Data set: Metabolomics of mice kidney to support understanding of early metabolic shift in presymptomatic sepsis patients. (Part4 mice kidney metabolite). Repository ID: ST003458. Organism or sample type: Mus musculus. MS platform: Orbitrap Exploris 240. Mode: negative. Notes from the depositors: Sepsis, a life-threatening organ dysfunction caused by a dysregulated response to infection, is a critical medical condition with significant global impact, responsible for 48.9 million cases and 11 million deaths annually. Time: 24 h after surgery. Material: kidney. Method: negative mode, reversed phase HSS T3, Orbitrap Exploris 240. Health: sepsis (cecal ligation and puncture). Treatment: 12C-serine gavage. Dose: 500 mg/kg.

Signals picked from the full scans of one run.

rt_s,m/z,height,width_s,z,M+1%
437,428.114,8.7e4,3,-,-
437,241.039,8.7e4,3,-,-
437,328.026,6.9e4,3,-,-
437,318.041,5.8e4,3,-,-
437,217.108,5.5e4,3,-,-
438,186.114,2.7e5,3,-,-
439,255.070,5.5e4,3,-,-
439,503.251,3.5e5,3,1,32
439,555.301,2.0e5,3,1,26
439,348.051,1.8e5,3,-,-
439,487.314,1.4e5,2,-,-
439,477.286,1.3e5,3,-,-
439,504.304,9.7e4,3,-,-
439,441.308,9.5e4,3,-,-
439,338.023,9.0e4,3,-,-
439,362.030,6.4e4,3,-,-
440,271.166,7.1e4,3,-,-
440,402.261,5.3e4,7,-,-
441,734.409,1.4e5,3,1,35
441,155.108,6.9e4,3,-,-
441,717.394,5.8e4,3,-,-
441,885.509,5.3e4,3,-,-
441,145.087,5.2e4,3,-,-
441,303.145,6.0e4,3,-,-
442,214.145,2.3e5,3,-,-
443,199.098,1.3e5,5,-,-
443,656.295,8.9e4,3,-,-
443,542.303,6.2e4,3,-,-
443,578.279,5.0e4,3,-,-
443,253.192,3.1e5,3,1,18
443,236.096,2.7e5,3,-,-
443,255.062,1.1e5,3,-,-
443,357.196,9.8e4,3,-,-
443,371.255,8.6e4,3,-,-
444,223.028,2.7e5,3,-,-
444,671.435,1.4e5,3,-,-
444,241.073,1.0e5,3,-,-
444,241.145,6.7e4,5,-,-
444,241.039,6.0e4,3,-,-
445,287.198,3.6e5,3,1,15
445,625.430,2.0e5,3,-,-
445,739.422,1.4e5,3,-,-
445,661.406,1.2e5,3,-,-
445,414.096,8.4e4,3,-,-
445,688.426,8.3e4,3,-,-
445,385.961,7.6e4,3,-,-
445,185.082,1.2e5,3,-,-
445,415.197,8.3e4,3,-,-
447,243.171,6.1e4,3,-,-
448,89.024,3.8e5,3,-,-
448,299.027,8.6e4,3,-,-
449,500.223,8.7e4,3,-,-
449,165.979,2.1e5,3,-,-
449,386.230,8.6e4,3,-,-
450,159.103,9.3e4,3,-,-
451,255.160,7.8e4,3,-,-
451,225.150,2.5e5,3,-,-
451,213.113,1.9e5,3,-,-
451,435.958,9.4e4,3,-,-
451,168.103,7.1e4,3,-,-
452,271.155,3.3e5,3,1,14
452,269.085,5.3e4,3,-,-
453,404.186,4.1e5,3,1,19
453,518.179,1.4e5,3,-,-
453,185.118,9.3e4,3,-,-
453,294.065,6.0e4,3,-,-
453,228.160,2.9e5,3,-,-
453,188.951,8.0e4,3,-,-
453,144.962,5.8e4,3,-,-
453,190.949,5.6e4,3,-,-
455,257.176,9.0e4,3,-,-
455,417.213,8.8e4,3,-,-
455,250.976,2.0e5,3,-,-
455,134.987,1.1e5,3,-,-
455,287.150,6.9e4,3,-,-
456,345.155,1.2e5,3,-,-
456,152.035,7.2e4,3,-,-
457,401.218,5.0e4,3,-,-
459,221.082,8.0e4,3,-,-
459,403.953,6.6e4,11,-,-
459,101.981,5.1e4,64,-,-
460,227.129,4.9e4,7,-,-
461,299.198,2.8e5,3,-,-
461,431.229,2.0e5,3,1,27
461,413.191,7.7e4,3,-,-
461,215.129,4.1e5,3,1,12
461,384.935,6.7e4,82,-,-
462,394.889,3.8e5,88,-,-
462,329.085,1.1e5,3,-,-
463,387.099,1.8e5,3,-,-
463,199.134,1.6e5,3,-,-
463,371.104,1.2e5,3,-,-
463,197.963,1.1e5,68,-,-
463,173.118,7.7e4,5,-,-
464,281.027,1.5e5,3,-,-
464,298.047,9.9e4,3,-,-
464,223.028,5.4e4,4,-,-
465,396.891,9.8e4,79,-,-
465,299.044,6.7e4,4,-,-
465,416.207,7.8e4,3,-,-
466,348.220,6.0e4,3,-,-
467,119.908,3.7e5,7,-,-
467,253.144,1.0e5,3,-,-
468,258.916,2.9e5,91,-,-
468,193.087,1.2e5,3,-,-
468,223.902,6.2e4,11,-,-
469,473.836,5.1e4,65,-,-
470,396.960,3.9e5,3,-,-
470,381.987,1.9e5,3,-,-
470,451.970,1.8e5,3,-,-
470,363.924,1.2e5,3,-,-
470,321.982,1.1e5,3,-,-
470,462.877,1.0e5,74,-,-
470,91.912,7.3e4,13,-,-
470,316.948,1.2e5,85,-,-
471,229.145,1.4e5,3,-,-
472,260.916,6.0e4,62,-,-
473,530.866,6.3e4,32,-,-
474,315.182,8.4e4,3,-,-
474,271.929,6.5e4,62,-,-
475,488.238,3.4e5,3,-,-
475,420.250,1.1e5,3,-,-
475,194.924,6.7e4,54,-,-
476,119.908,3.7e5,18,-,-
476,147.947,1.1e5,72,-,-
476,142.929,7.7e4,36,-,-
476,165.894,6.8e4,61,-,-
476,146.935,6.1e4,53,-,-
476,374.132,6.1e4,51,-,-
476,215.934,5.8e4,55,-,-
477,114.949,4.9e4,14,-,-
478,328.828,6.6e4,71,-,-
478,411.881,5.7e4,80,-,-
478,446.161,5.6e4,40,-,-
478,428.070,2.2e5,3,-,-
478,438.099,1.8e5,3,-,-
478,239.067,1.0e5,4,-,-
478,223.134,8.0e4,3,-,-
478,418.041,7.8e4,3,-,-
478,180.067,7.0e4,3,-,-
478,407.169,6.7e4,3,-,-
478,420.037,5.9e4,3,-,-
478,430.067,5.9e4,3,-,-
480,223.901,8.6e4,17,-,-
480,435.206,6.9e4,3,-,-
480,508.875,5.1e4,49,-,-
481,239.129,2.7e5,3,-,-
482,331.249,2.4e5,3,-,-
482,195.139,7.6e4,3,-,-
482,540.821,1.5e5,86,-,-
482,248.887,8.2e4,70,-,-
482,473.996,7.7e4,7,-,-
483,429.987,1.5e5,3,-,-
483,419.959,1.4e5,3,-,-
483,194.082,1.0e5,3,-,-
483,328.904,9.3e4,76,-,-
483,421.956,5.9e4,3,-,-
483,373.954,5.2e4,3,-,-
484,243.160,1.3e5,3,-,-
484,316.875,6.9e4,65,-,-
484,102.942,5.1e4,62,-,-
484,129.976,1.0e5,90,-,-
485,133.907,1.3e5,24,-,-
485,410.812,5.1e4,67,-,-
486,601.323,9.7e4,3,-,-
486,542.822,8.8e4,44,-,-
486,362.941,7.0e4,30,-,-
486,515.823,5.1e4,43,-,-
486,163.897,1.8e5,64,-,-
486,121.905,1.4e5,62,-,-
486,201.867,9.1e4,30,-,-
486,143.914,6.1e4,24,-,-
486,230.869,5.1e4,26,-,-
487,390.044,2.8e5,3,-,-
487,380.015,2.5e5,3,-,-
487,344.038,1.4e5,3,-,-
487,334.010,1.3e5,3,-,-
487,382.012,9.9e4,3,-,-
487,362.049,9.1e4,3,-,-
487,397.138,8.3e4,43,-,-
487,207.968,5.2e4,62,-,-
487,426.829,5.2e4,40,-,-
487,197.902,5.2e4,25,-,-
488,227.165,1.1e5,4,-,-
488,394.085,5.8e4,3,-,-
488,411.305,1.7e5,3,-,-
488,253.919,1.4e5,66,-,-
488,457.311,7.5e4,3,-,-
489,219.951,9.1e4,28,-,-
489,601.762,6.8e4,74,-,-
489,205.014,4.9e4,51,-,-
489,180.900,2.8e5,127,-,-
489,476.831,5.8e4,72,-,-
490,472.834,3.2e5,87,-,-
490,404.846,9.5e4,81,-,-
490,471.837,5.0e4,57,-,-
491,533.774,7.6e4,71,-,-
491,198.932,6.4e4,72,-,-
491,223.901,9.0e4,16,-,-
491,222.950,8.9e4,43,-,-
